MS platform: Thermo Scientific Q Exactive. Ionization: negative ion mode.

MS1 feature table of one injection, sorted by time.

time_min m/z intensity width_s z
9.67 131.043 2.2e5 2 -
9.67 74.024 1.1e5 4 -
9.67 92.928 5.9e5 21 -
9.67 73.029 5.2e5 121 -
9.69 85.999 4.8e5 2 -
9.69 182.930 4.6e5 26 -
9.69 87.045 2.2e5 45 -
9.69 130.115 1.1e5 2 -
9.70 89.024 7.2e5 25 -
9.70 155.034 1.1e5 14 -
9.71 96.969 2.5e5 33 -
9.73 74.024 1.0e5 2 -
9.75 235.072 1.1e5 28 -
9.75 171.102 1.3e5 219 -
9.77 162.839 2.5e5 9 -
9.77 160.841 2.3e5 5 -
9.77 121.944 1.7e5 28 -
9.77 197.808 1.4e5 3 -
9.77 195.810 1.2e5 6 -
9.80 119.947 5.2e5 22 -
9.80 205.049 1.1e5 25 -
9.82 101.024 2.5e5 39 -
9.82 167.021 2.1e5 7 -
9.82 87.009 1.7e5 7 -
9.82 131.139 1.5e5 5 -
9.83 87.045 2.1e5 95 -
9.84 164.058 1.1e5 13 -
9.84 200.019 1.1e5 6 -
9.85 350.109 2.1e5 16 -
9.87 211.946 2.6e5 28 -
9.93 181.966 4.4e5 8 -
9.94 235.953 1.4e5 30 -
9.94 105.989 2.5e5 2 -
9.94 328.962 1.2e5 7 -
9.95 142.998 1.6e5 20 -
9.95 183.963 1.4e5 8 -
9.97 87.009 1.7e5 5 -
9.98 418.000 1.6e5 11 -
9.98 137.035 1.6e5 37 -
10.00 115.040 3.4e5 1 -
10.01 106.041 1.3e5 2 -
10.01 272.999 1.1e5 48 -
10.03 105.989 2.8e5 5 -
10.05 123.962 7.4e5 3 1
10.05 521.032 1.9e5 13 -
10.05 286.977 1.2e5 47 -
10.05 624.065 1.1e5 8 -
10.06 499.050 2.7e5 12 -
10.06 124.052 6.5e5 3 -
10.07 134.047 4.9e5 9 -
10.07 282.084 4.8e5 40 -
10.07 83.025 4.0e5 3 1
10.07 115.076 2.8e5 206 -
10.07 184.025 1.6e5 17 -
10.07 81.953 1.3e5 22 -
10.09 129.092 1.8e5 212 -
10.09 150.022 2.0e5 14 -
10.09 106.981 1.7e5 37 -
10.10 125.006 5.4e5 29 -
10.10 187.003 2.0e5 44 -
10.12 115.040 3.7e5 11 -
10.12 96.045 1.6e5 16 -
10.13 89.024 6.8e5 96 -
10.13 140.035 3.0e5 18 -
10.13 251.017 1.8e5 26 -
10.14 124.052 8.3e5 3 -
10.14 101.061 3.2e5 18 -
10.14 199.170 1.8e5 192 -
10.14 83.025 3.8e5 1 -
10.15 131.139 1.4e5 3 -
10.15 134.047 5.1e5 99 -
10.15 277.083 2.1e5 19 -
10.16 123.963 8.6e5 4 1
10.16 125.004 2.3e5 32 -
10.18 124.051 8.2e5 3 -
10.20 247.166 2.7e5 16 -
10.20 128.071 2.6e5 52 -
10.20 356.171 1.3e5 96 -
10.20 131.043 1.2e5 6 -
10.21 134.894 5.9e5 19 -
10.26 256.059 1.3e5 54 -
10.27 123.963 7.2e5 6 -
10.28 129.056 3.2e5 144 1
10.29 124.051 6.5e5 3 1
10.29 283.078 2.4e5 37 1
10.30 142.998 1.1e5 2 -
10.30 101.061 3.0e5 80 -
10.31 123.963 6.0e5 6 -
10.34 124.052 4.6e5 3 -
10.43 123.963 5.3e5 8 -
10.43 230.046 1.4e5 42 -
10.43 112.985 1.4e5 125 -
10.51 124.052 5.0e5 4 -
10.51 123.961 2.5e5 2 -
10.52 130.038 2.7e5 6 -
10.53 124.984 1.3e5 10 -
10.53 180.142 1.2e5 6 -
10.55 124.051 4.6e5 2 -
10.57 180.144 1.4e5 8 1
10.58 87.020 1.6e5 33 -
10.59 179.988 1.3e5 1 -
10.61 179.989 1.4e5 5 1
10.63 124.050 3.2e5 2 -
10.64 130.134 1.9e5 8 -
10.66 130.040 2.0e5 7 -
10.67 124.051 4.0e5 10 -
10.70 123.961 1.7e5 2 -
10.70 123.963 3.7e5 6 -
10.76 278.160 1.3e5 5 -
10.77 123.964 3.1e5 1 -
10.82 116.112 1.5e5 3 -
10.83 123.963 3.3e5 3 -
10.83 152.048 1.4e5 44 -
10.83 297.145 1.4e5 29 -
10.83 241.086 1.6e5 48 -
10.84 102.056 1.5e5 53 -
10.84 124.052 2.2e5 3 -
10.84 116.032 2.1e5 3 -
10.84 179.990 1.4e5 3 -
10.84 130.040 1.2e5 3 -
10.84 140.964 1.1e5 3 -
10.86 177.096 2.0e5 42 -
10.86 116.031 1.7e5 4 -
10.86 180.143 1.4e5 4 -
10.86 141.070 1.1e5 4 -
10.87 116.111 2.3e5 2 -
10.89 116.112 2.3e5 2 -
10.89 179.990 1.4e5 4 -
10.89 180.145 1.2e5 2 -
10.89 140.964 1.1e5 4 -
10.90 116.032 2.5e5 4 1
10.90 537.664 1.1e5 19 -
10.93 123.964 1.8e5 2 -
10.93 116.111 2.8e5 3 1
10.93 180.143 1.5e5 3 -
10.93 141.070 1.2e5 3 -
10.96 123.963 2.9e5 3 -
10.96 179.988 1.6e5 2 -
10.96 140.963 1.2e5 2 -
10.96 116.031 3.0e5 2 -
10.98 116.112 3.1e5 2 -
10.99 116.110 2.7e5 2 -
10.99 123.962 2.1e5 2 -
10.99 141.069 1.0e5 2 -
11.00 116.031 3.2e5 2 -
11.00 179.988 1.7e5 1 -
11.00 140.963 1.2e5 1 -
11.00 123.963 2.7e5 3 -
11.01 209.949 1.7e5 21 -
11.01 124.052 2.5e5 3 -
11.03 116.032 3.1e5 3 -
11.03 179.990 1.6e5 3 -
11.03 140.964 1.1e5 3 -
11.03 180.145 1.7e5 6 -
11.05 238.025 1.1e5 41 -
11.07 116.031 3.5e5 5 -
11.10 180.143 1.8e5 6 1
11.10 525.664 2.2e5 23 -
11.13 119.947 1.5e5 37 -
11.13 526.166 1.1e5 20 2
11.13 116.111 3.7e5 3 -
11.13 119.050 1.6e5 67 -
11.14 262.069 3.0e5 41 -
11.18 116.031 3.4e5 2 -
11.21 327.063 2.0e5 40 -
11.23 93.034 1.3e5 79 -
11.25 163.040 2.2e5 67 -
11.26 123.962 2.8e5 3 -
11.26 179.988 1.8e5 3 -
11.26 524.656 1.7e5 19 2
11.27 235.953 1.7e5 22 -
11.27 116.033 2.9e5 3 -
11.27 180.145 1.7e5 6 -
11.29 141.070 1.4e5 3 -
11.30 225.015 5.0e5 25 1
11.30 116.112 3.7e5 2 -
11.31 123.963 2.8e5 2 -
11.31 140.964 1.3e5 2 -
11.31 166.014 1.1e5 46 -
11.32 222.015 1.6e5 34 -
11.32 172.957 1.2e5 14 -
11.33 501.664 1.6e5 21 -
11.34 116.111 4.9e5 5 -
11.34 124.051 3.1e5 6 -
11.35 124.984 2.3e5 10 -
11.35 368.095 1.2e5 5 -
11.35 403.095 1.7e5 5 -
11.35 430.113 1.6e5 5 -
11.36 116.031 4.9e5 6 -
11.36 341.076 1.7e5 5 -
11.36 123.962 3.1e5 2 -
11.36 140.962 1.5e5 3 -
11.37 183.004 1.9e5 57 -
11.38 141.070 1.5e5 7 -
11.43 116.111 5.2e5 4 -
11.43 124.051 3.4e5 4 -
11.43 141.070 1.6e5 4 -
11.44 418.000 1.2e5 37 -
11.44 123.962 3.4e5 2 -
11.44 140.962 1.6e5 2 -
11.45 179.990 1.0e5 5 -
11.47 141.071 1.6e5 3 -
11.48 156.990 7.1e5 67 -
11.49 127.001 1.3e5 42 -
11.51 116.031 5.8e5 6 -
11.51 210.999 2.4e5 54 1
11.51 283.028 1.6e5 20 -
11.52 124.050 3.4e5 4 -
11.52 123.962 3.7e5 4 -
11.53 223.019 1.3e5 35 -
11.54 115.040 4.2e5 83 -
11.55 122.033 1.8e5 369 -
11.55 290.102 2.3e5 6 -
11.56 140.964 1.5e5 2 -
11.56 258.083 2.8e5 20 1
11.57 203.023 7.7e5 30 1
11.57 202.026 6.4e5 26 1
11.57 352.121 4.3e5 6 1
11.57 141.071 1.6e5 7 -
11.57 176.981 1.1e5 36 -
11.57 198.074 6.8e5 34 -
11.57 116.111 6.6e5 2 -
11.57 279.192 1.2e5 6 -
11.58 140.962 1.6e5 2 -
11.58 162.839 1.5e5 2 -
11.58 160.842 1.5e5 1 -
11.58 141.069 1.4e5 4 -
11.60 124.050 3.4e5 3 -
11.60 101.024 2.8e5 81 -
11.61 145.025 1.4e5 5 -
11.62 83.025 5.8e5 90 -
11.62 196.061 4.9e5 7 1
11.62 314.118 4.8e5 3 1
11.62 384.087 1.2e5 3 1
11.63 423.174 7.5e5 6 1
11.63 115.040 4.8e5 12 -
11.63 123.961 4.6e5 2 -
11.63 361.075 1.8e5 5 1
11.63 148.007 1.8e5 5 -
11.63 185.022 1.5e5 6 -
11.63 199.055 1.2e5 11 -
11.63 181.028 1.2e5 5 -
11.64 126.019 1.4e5 8 -
11.64 106.981 2.7e5 2 -
11.64 158.020 2.1e5 4 -
11.65 350.109 3.4e5 6 1
11.65 111.020 2.9e5 2 -
11.65 196.072 2.6e5 5 -
11.65 266.019 2.3e5 13 -
11.65 173.081 1.3e5 6 -
11.66 144.030 3.1e5 9 -
11.66 261.028 2.5e5 6 -
11.66 136.051 2.2e5 4 -
11.66 88.004 1.6e5 13 -
11.66 356.113 1.4e5 5 -
11.66 108.029 1.6e5 8 -
11.67 362.106 8.1e5 5 1
11.67 83.025 5.3e5 4 -
11.67 106.981 4.6e5 5 -
11.67 221.066 3.6e5 5 -
11.67 462.058 3.5e5 5 1
11.67 111.020 2.6e5 12 -
11.67 119.035 2.3e5 48 -
11.67 279.094 1.4e5 6 -
11.67 499.050 7.5e5 5 1
11.67 206.010 5.6e5 18 -
11.67 199.969 3.6e5 8 -
11.67 341.113 2.5e5 5 1
11.67 357.108 1.6e5 13 -
11.68 125.004 6.3e5 7 -
11.68 105.019 2.6e5 9 -
11.68 485.085 1.2e5 5 -
11.68 173.093 2.3e5 6 -
11.68 874.093 1.2e5 4 1
11.68 80.965 1.0e5 6 -
11.69 117.069 3.8e5 12 -
11.69 624.065 3.3e5 4 1
11.69 81.953 3.0e5 7 -
11.69 112.040 2.1e5 9 -
11.69 117.019 2.1e5 26 -
11.69 183.974 1.4e5 9 -
11.69 81.045 1.3e5 6 -
11.69 118.076 4.2e5 14 -
11.69 749.080 1.9e5 5 1
11.69 125.958 1.1e5 3 -
11.70 136.051 4.9e5 3 -
11.70 374.036 1.7e5 4 -
11.70 200.020 1.3e5 6 -
11.70 263.068 1.2e5 6 -
11.70 117.037 1.2e5 3 -
11.71 150.023 2.5e5 6 -
11.71 501.046 1.4e5 5 -
11.71 312.086 2.4e5 9 -
11.71 91.031 1.8e5 3 -
11.71 242.043 1.1e5 5 -
11.72 136.051 6.2e5 1 -
11.72 184.996 2.4e5 3 -
11.72 309.109 1.5e5 6 -
11.72 521.032 1.6e5 9 -
11.73 138.019 4.5e5 89 -
11.73 73.029 4.4e5 4 -
11.73 309.087 3.3e5 7 -
11.73 212.059 1.3e5 10 -
11.73 220.950 1.3e5 2 -
11.73 83.025 5.2e5 8 -
11.73 185.157 2.8e5 4 -
11.76 131.044 2.0e5 4 -
11.76 148.051 1.8e5 4 -
11.76 221.161 1.4e5 2 -
11.76 303.158 2.8e5 11 -
11.76 94.030 2.8e5 5 -
11.76 134.894 2.0e5 9 -
11.76 418.000 1.1e5 4 -
11.77 378.140 1.7e5 28 -
11.77 167.013 1.6e5 15 -
11.77 137.986 1.2e5 15 -
11.78 378.149 3.9e5 51 -
11.79 208.985 3.3e5 4 -
11.79 116.113 2.4e5 2 -
11.79 181.966 2.2e5 6 -
11.79 73.029 4.1e5 7 -
11.79 301.151 3.9e5 12 -
11.80 85.999 8.0e5 138 -
11.80 227.067 2.0e5 17 -
11.82 292.061 2.3e5 8 -
11.82 144.030 1.2e5 8 -
11.82 155.046 1.2e5 8 -
11.83 89.024 5.9e5 9 -
11.83 134.047 4.4e5 4 -
11.84 173.056 5.6e5 7 1
11.85 122.975 6.9e5 20 -
11.85 117.037 4.9e5 7 -
11.85 148.051 3.6e5 6 -
11.85 72.993 2.3e5 13 -
11.85 518.101 1.7e5 7 1
11.85 127.051 1.1e5 7 -
11.85 182.971 1.5e5 21 -
11.86 91.031 6.3e5 6 -
11.86 116.032 3.2e5 5 -
11.86 135.971 3.1e5 29 -
11.86 171.066 1.8e5 12 -
11.86 117.033 1.1e5 6 -
11.88 116.112 4.2e5 4 -
11.88 72.993 3.0e5 19 -
11.88 167.021 1.5e5 9 -
11.88 89.024 5.9e5 3 -
11.88 306.040 4.2e5 6 -
11.88 74.999 4.2e5 8 -
11.88 73.029 4.1e5 2 -
11.88 73.020 3.7e5 7 -
11.88 121.972 1.5e5 17 -
11.89 91.031 7.3e5 2 -
11.89 366.150 3.5e5 22 -
11.89 139.043 1.3e5 6 -
11.89 448.212 1.1e5 7 -
11.89 87.027 2.7e5 7 -
11.91 247.946 1.4e5 4 -
11.91 139.043 1.4e5 13 -
11.92 148.051 4.7e5 3 -
11.93 74.999 5.5e5 4 -
11.93 124.991 2.2e5 18 -
11.93 244.970 1.6e5 3 -
11.94 89.024 6.6e5 4 -
11.94 148.051 4.9e5 2 -
11.94 115.040 4.1e5 5 -
11.94 71.013 1.7e5 28 -
11.94 244.924 1.2e5 4 -
11.94 122.045 5.2e5 9 -
11.95 73.020 4.5e5 3 -
11.95 134.047 4.3e5 5 -
11.95 316.170 1.2e5 35 -
11.96 223.158 1.8e5 9 -
11.96 152.995 1.2e5 8 1
11.96 223.055 7.7e5 7 -
11.97 122.045 5.3e5 2 -
11.97 327.046 1.8e5 11 -
11.97 129.019 1.7e5 53 -
11.97 191.019 2.3e5 56 -
11.97 106.041 1.7e5 2 -
11.97 133.014 1.3e5 41 -
11.97 147.030 1.2e5 43 -
11.98 74.999 5.8e5 2 -
11.98 123.005 1.3e5 2 -
11.98 247.949 1.2e5 3 -
11.99 431.126 1.1e5 9 -
11.99 100.030 7.1e5 12 -
11.99 307.049 1.3e5 15 -
11.99 139.023 1.2e5 17 -
11.99 95.033 1.2e5 15 -
12.00 220.946 6.9e5 16 -
12.00 92.006 3.8e5 10 -
12.00 87.027 3.2e5 8 -
12.00 74.003 2.3e5 26 -
12.00 166.995 1.2e5 13 -
12.01 74.999 5.9e5 3 -
12.01 304.060 2.2e5 9 -
12.01 73.020 4.7e5 5 -
12.02 89.024 6.8e5 5 1
12.02 73.029 4.0e5 8 -
12.02 253.086 1.1e5 7 -
